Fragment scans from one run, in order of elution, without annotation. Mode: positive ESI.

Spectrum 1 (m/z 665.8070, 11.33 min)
peaks = [
    (663.5193, 52),
    (663.4663, 100),
    (662.5740, 23),
    (621.4288, 24),
    (563.3862, 34),
    (553.8655, 26),
    (524.3447, 26),
    (505.3354, 39),
    (496.3253, 32),
    (467.8084, 34),
    (467.3067, 27),
    (438.2915, 35),
    (409.2636, 26),
    (380.2487, 34),
    (371.2468, 24),
    (117.0919, 30)
]

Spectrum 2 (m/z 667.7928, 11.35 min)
peaks = [
    (667.7925, 100),
    (665.5710, 1)
]

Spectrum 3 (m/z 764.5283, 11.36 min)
peaks = [
    (764.5283, 100),
    (761.5117, 1),
    (759.9985, 1),
    (668.1300, 1),
    (667.8004, 2),
    (667.4592, 2),
    (525.8441, 1),
    (505.3362, 1),
    (466.2892, 1),
    (438.8004, 1),
    (409.2665, 1),
    (117.9626, 1)
]

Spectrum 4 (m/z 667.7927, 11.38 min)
peaks = [
    (667.7927, 100),
    (665.5696, 1)
]

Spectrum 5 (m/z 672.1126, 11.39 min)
peaks = [
    (672.1183, 13),
    (669.4608, 11),
    (669.1321, 34),
    (668.7955, 84),
    (668.4617, 100),
    (668.1290, 17),
    (667.7891, 10)
]

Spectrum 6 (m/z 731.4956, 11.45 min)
peaks = [
    (688.4531, 22),
    (687.4489, 100),
    (686.4443, 20),
    (667.7915, 6),
    (607.3935, 4),
    (69.0457, 15)
]

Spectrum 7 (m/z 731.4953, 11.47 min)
peaks = [
    (689.4586, 6),
    (688.4492, 21),
    (687.4452, 100),
    (686.4449, 26),
    (667.7877, 10),
    (667.4635, 6),
    (551.3458, 6),
    (495.2832, 4),
    (132.9925, 5),
    (82.9457, 4),
    (69.0459, 16)
]

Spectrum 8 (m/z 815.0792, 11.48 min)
peaks = [
    (815.0774, 100),
    (812.8925, 3),
    (764.8601, 3),
    (764.5208, 3),
    (764.2014, 5),
    (668.1317, 4),
    (667.7889, 4),
    (667.4573, 3)
]

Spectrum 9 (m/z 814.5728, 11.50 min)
peaks = [
    (814.5786, 100),
    (764.2080, 3),
    (667.7958, 4),
    (667.4566, 2)
]

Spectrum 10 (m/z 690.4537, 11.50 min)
peaks = [
    (688.4789, 5),
    (688.1420, 22),
    (687.8082, 41),
    (687.4736, 79),
    (687.1401, 100),
    (686.8052, 40),
    (686.4365, 6),
    (668.7925, 6),
    (668.4612, 17),
    (668.1289, 30),
    (667.7937, 58),
    (667.4601, 44)
]

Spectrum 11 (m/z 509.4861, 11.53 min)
peaks = [
    (509.4875, 100),
    (507.4492, 5),
    (506.4498, 9),
    (488.4319, 10),
    (142.1241, 4)
]

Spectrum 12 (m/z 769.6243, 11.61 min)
peaks = [
    (769.6176, 100),
    (767.6242, 3),
    (765.8669, 8),
    (706.6340, 5),
    (687.8110, 3),
    (687.1584, 3),
    (226.9536, 3),
    (90.9802, 2)
]

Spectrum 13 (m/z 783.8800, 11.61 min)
peaks = [
    (783.8782, 100),
    (782.2065, 3),
    (781.5200, 3),
    (781.1871, 4),
    (765.1949, 3),
    (764.8655, 3),
    (764.5368, 9),
    (764.2029, 4),
    (687.8125, 3),
    (687.1410, 7),
    (686.8037, 6),
    (365.1330, 4),
    (158.9656, 3)
]

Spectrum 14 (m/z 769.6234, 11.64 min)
peaks = [
    (769.6228, 100),
    (767.6597, 2),
    (766.5231, 2),
    (755.0026, 2),
    (687.1354, 2),
    (226.9524, 3),
    (158.9650, 2),
    (90.9803, 3)
]

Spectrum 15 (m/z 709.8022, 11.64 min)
peaks = [
    (708.1699, 7),
    (707.4921, 8),
    (707.1650, 6),
    (688.1432, 10),
    (687.8126, 26),
    (687.4755, 50),
    (687.1390, 100),
    (686.8030, 65),
    (366.1440, 4),
    (365.1388, 15),
    (129.9876, 4)
]

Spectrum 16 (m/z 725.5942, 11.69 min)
peaks = [
    (725.5962, 100),
    (723.6181, 4),
    (722.6126, 2),
    (687.4708, 2),
    (687.1365, 4),
    (686.8041, 8),
    (686.4490, 4),
    (685.4465, 8),
    (226.9524, 3),
    (216.9258, 2),
    (90.9739, 1)
]

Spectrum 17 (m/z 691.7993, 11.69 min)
peaks = [
    (691.8032, 34),
    (689.1383, 4),
    (688.8108, 21),
    (688.4789, 54),
    (688.1417, 100),
    (687.8102, 32),
    (687.4779, 8),
    (667.8013, 5),
    (226.9562, 4),
    (216.9252, 6)
]

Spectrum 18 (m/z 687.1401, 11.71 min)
peaks = [
    (687.1395, 100),
    (685.4414, 1)
]

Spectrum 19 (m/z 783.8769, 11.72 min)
peaks = [
    (783.8778, 100),
    (781.1916, 5),
    (687.4769, 6),
    (687.1406, 3),
    (686.8080, 6),
    (218.9208, 2),
    (184.8938, 1),
    (158.9631, 2)
]

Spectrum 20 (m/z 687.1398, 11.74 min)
peaks = [
    (687.1398, 100),
    (685.4407, 1)
]

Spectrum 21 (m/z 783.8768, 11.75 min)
peaks = [
    (783.8770, 100),
    (782.1940, 3),
    (782.0406, 2),
    (781.6536, 2),
    (781.1950, 2),
    (764.1808, 1),
    (716.9338, 1),
    (687.4731, 2),
    (687.1367, 5),
    (686.8102, 5),
    (226.9558, 3),
    (216.9229, 2)
]

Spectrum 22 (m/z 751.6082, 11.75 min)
peaks = [
    (751.6112, 100),
    (749.5852, 3),
    (749.5224, 5),
    (687.1394, 8),
    (686.8005, 7)
]

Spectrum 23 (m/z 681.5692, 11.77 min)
peaks = [
    (681.5697, 100),
    (679.5853, 9),
    (679.4661, 6),
    (563.3789, 7),
    (554.3776, 9),
    (525.3519, 8),
    (505.3366, 5),
    (496.3303, 11),
    (467.8125, 10),
    (467.3123, 15),
    (447.2953, 10),
    (438.7948, 8),
    (438.2883, 14),
    (409.7701, 6),
    (409.2711, 25),
    (389.2546, 11),
    (380.2486, 19),
    (371.2473, 6),
    (365.1407, 9),
    (351.2285, 7),
    (337.1103, 6),
    (186.1244, 6)
]

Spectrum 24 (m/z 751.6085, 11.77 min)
peaks = [
    (751.6094, 100),
    (749.5352, 2),
    (687.8013, 3),
    (687.4735, 5),
    (687.1316, 5),
    (686.8021, 11),
    (265.9648, 2),
    (226.9544, 5),
    (216.9257, 3),
    (117.9604, 3)
]

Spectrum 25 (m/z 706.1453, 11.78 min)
peaks = [
    (706.1500, 53),
    (687.8081, 22),
    (687.4764, 45),
    (687.1388, 100),
    (686.8051, 72),
    (365.1409, 13),
    (226.9507, 4)
]

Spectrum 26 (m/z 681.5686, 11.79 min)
peaks = [
    (681.5676, 100),
    (679.5875, 5),
    (679.4655, 4),
    (554.3750, 5),
    (525.3513, 10),
    (505.3385, 6),
    (496.3332, 9),
    (467.8095, 9),
    (467.3108, 9),
    (447.2939, 9),
    (438.7921, 6),
    (438.2893, 11),
    (409.2687, 12),
    (389.2524, 11),
    (380.7495, 6),
    (380.2491, 7),
    (371.2397, 4),
    (365.1378, 7),
    (351.2296, 7),
    (175.1348, 5),
    (157.1032, 4),
    (117.0926, 6)
]

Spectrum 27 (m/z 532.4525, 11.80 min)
peaks = [
    (532.4538, 64),
    (386.3814, 5),
    (381.8028, 5),
    (318.7988, 11),
    (226.9527, 6),
    (158.9664, 10),
    (147.0986, 13),
    (146.0977, 100),
    (129.0743, 10),
    (119.0870, 12),
    (90.9763, 9)
]

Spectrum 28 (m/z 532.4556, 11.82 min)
peaks = [
    (532.4542, 100),
    (387.3781, 4),
    (363.7911, 5),
    (318.7947, 5),
    (158.9657, 8),
    (147.0997, 4),
    (147.0827, 4),
    (146.0972, 71),
    (129.9877, 5),
    (129.0719, 18),
    (120.0899, 5),
    (119.0863, 9)
]

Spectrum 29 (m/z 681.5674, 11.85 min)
peaks = [
    (681.5676, 100),
    (679.5939, 5),
    (621.4202, 3),
    (563.3831, 3),
    (525.3550, 8),
    (505.3450, 3),
    (496.8361, 3),
    (496.3317, 5),
    (467.3124, 6),
    (447.2906, 5),
    (438.7937, 4),
    (438.2903, 7),
    (409.7724, 6),
    (409.2693, 7),
    (389.2508, 5),
    (380.7543, 3),
    (380.2514, 4),
    (366.1440, 3),
    (365.1370, 12),
    (351.2242, 4),
    (337.1088, 3),
    (186.1246, 3)
]

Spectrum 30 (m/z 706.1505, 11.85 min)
peaks = [
    (706.1499, 100),
    (688.4729, 2),
    (688.1443, 3),
    (687.8059, 13),
    (687.4720, 22),
    (687.1382, 40),
    (686.8030, 35),
    (366.1371, 2),
    (365.1432, 7),
    (226.9517, 5),
    (158.9652, 2)
]

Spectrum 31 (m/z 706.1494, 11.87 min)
peaks = [
    (706.1501, 100),
    (703.5636, 1),
    (688.1327, 2),
    (687.8064, 6),
    (687.4718, 13),
    (687.1369, 25),
    (686.8018, 28),
    (387.1716, 1),
    (365.1381, 8),
    (309.2797, 1),
    (265.9689, 1),
    (226.9527, 3),
    (216.9284, 1),
    (200.9571, 1),
    (158.9662, 1)
]

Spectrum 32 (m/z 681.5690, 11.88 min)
peaks = [
    (681.5677, 100),
    (679.5840, 7),
    (679.4586, 8),
    (554.3755, 6),
    (525.8657, 5),
    (525.3536, 6),
    (496.3309, 9),
    (467.8152, 5),
    (467.3063, 6),
    (447.2963, 7),
    (438.7927, 7),
    (438.2900, 17),
    (409.7737, 4),
    (409.2675, 7),
    (389.2505, 7),
    (365.1375, 20),
    (337.1021, 7),
    (322.2059, 4),
    (313.2034, 6),
    (175.1337, 4),
    (117.0940, 4),
    (99.0815, 4)
]

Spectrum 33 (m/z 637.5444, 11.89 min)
peaks = [
    (637.5426, 100),
    (635.5623, 10),
    (635.1662, 2),
    (634.4695, 2),
    (634.1529, 2),
    (226.9505, 5),
    (216.9270, 2),
    (158.9629, 3),
    (129.9882, 3),
    (90.9758, 3)
]

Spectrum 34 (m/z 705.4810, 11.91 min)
peaks = [
    (705.4805, 100),
    (703.5789, 4),
    (703.5104, 3),
    (702.5548, 3),
    (688.1317, 5),
    (687.8098, 6),
    (687.4709, 22),
    (687.1384, 34),
    (686.8133, 22),
    (644.5977, 3),
    (366.1396, 3),
    (365.1369, 15),
    (356.0688, 4),
    (226.9530, 9),
    (197.9793, 4),
    (158.9671, 6),
    (90.9763, 4),
    (80.9478, 4)
]

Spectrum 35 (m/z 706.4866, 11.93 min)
peaks = [
    (706.4858, 100),
    (688.1220, 1),
    (687.7985, 1),
    (687.4725, 3),
    (687.1389, 3),
    (686.8059, 7),
    (467.3031, 1),
    (365.1422, 1),
    (265.9667, 1),
    (226.9529, 1),
    (158.9650, 1),
    (129.9888, 1)
]

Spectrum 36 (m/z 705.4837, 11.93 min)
peaks = [
    (705.4796, 100),
    (703.5308, 7),
    (687.8062, 9),
    (687.4760, 20),
    (687.1372, 31),
    (686.8028, 14),
    (644.5922, 5),
    (621.4165, 5),
    (467.3126, 6),
    (447.2949, 5),
    (438.2921, 7),
    (365.1361, 15),
    (299.0700, 6),
    (265.9631, 7),
    (226.9515, 8),
    (216.9206, 4),
    (200.9519, 5),
    (158.9661, 5),
    (132.9941, 5),
    (90.9766, 6)
]

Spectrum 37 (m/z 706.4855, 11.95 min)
peaks = [
    (706.4844, 100),
    (688.1332, 1),
    (687.4789, 1),
    (687.1345, 2),
    (686.8018, 4),
    (525.3455, 1),
    (365.1420, 1),
    (226.9521, 1),
    (216.9247, 1)
]

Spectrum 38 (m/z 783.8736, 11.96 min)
peaks = [
    (783.8752, 100),
    (782.2087, 2),
    (781.6404, 1),
    (781.1956, 1),
    (438.3001, 1),
    (226.9542, 2),
    (216.9261, 1),
    (129.9912, 1)
]

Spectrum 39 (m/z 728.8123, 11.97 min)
peaks = [
    (726.5952, 7),
    (725.6038, 9),
    (725.5359, 5),
    (708.1431, 5),
    (707.4846, 11),
    (707.1567, 34),
    (706.8160, 65),
    (706.4843, 100),
    (706.1537, 69),
    (705.7966, 5),
    (705.4791, 4),
    (685.4392, 21),
    (265.9625, 8),
    (226.9538, 7),
    (216.9208, 6),
    (158.9638, 5)
]

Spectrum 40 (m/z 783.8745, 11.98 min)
peaks = [
    (783.8761, 100),
    (782.1924, 1),
    (781.6403, 1),
    (781.1855, 1),
    (779.2709, 1),
    (706.1569, 2),
    (686.8064, 1),
    (496.3325, 1),
    (226.9563, 1),
    (216.9206, 1),
    (158.9639, 1)
]

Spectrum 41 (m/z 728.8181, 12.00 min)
peaks = [
    (726.5873, 4),
    (725.5939, 7),
    (725.4846, 6),
    (725.1492, 4),
    (707.4914, 10),
    (707.1578, 20),
    (706.8165, 60),
    (706.4873, 100),
    (706.1505, 84),
    (685.4407, 12),
    (226.9557, 5),
    (216.9225, 5)
]

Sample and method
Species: Homo sapiens
Acquired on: maXis
Study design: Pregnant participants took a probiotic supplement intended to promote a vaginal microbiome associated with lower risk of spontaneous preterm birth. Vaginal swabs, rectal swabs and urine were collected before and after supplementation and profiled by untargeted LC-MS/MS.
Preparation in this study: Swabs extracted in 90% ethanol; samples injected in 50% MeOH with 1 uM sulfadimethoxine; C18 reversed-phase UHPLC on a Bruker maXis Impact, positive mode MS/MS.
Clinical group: pregnant
Material: rectal swab
Method: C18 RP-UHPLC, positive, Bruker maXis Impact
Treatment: after probiotic supplement
Dataset: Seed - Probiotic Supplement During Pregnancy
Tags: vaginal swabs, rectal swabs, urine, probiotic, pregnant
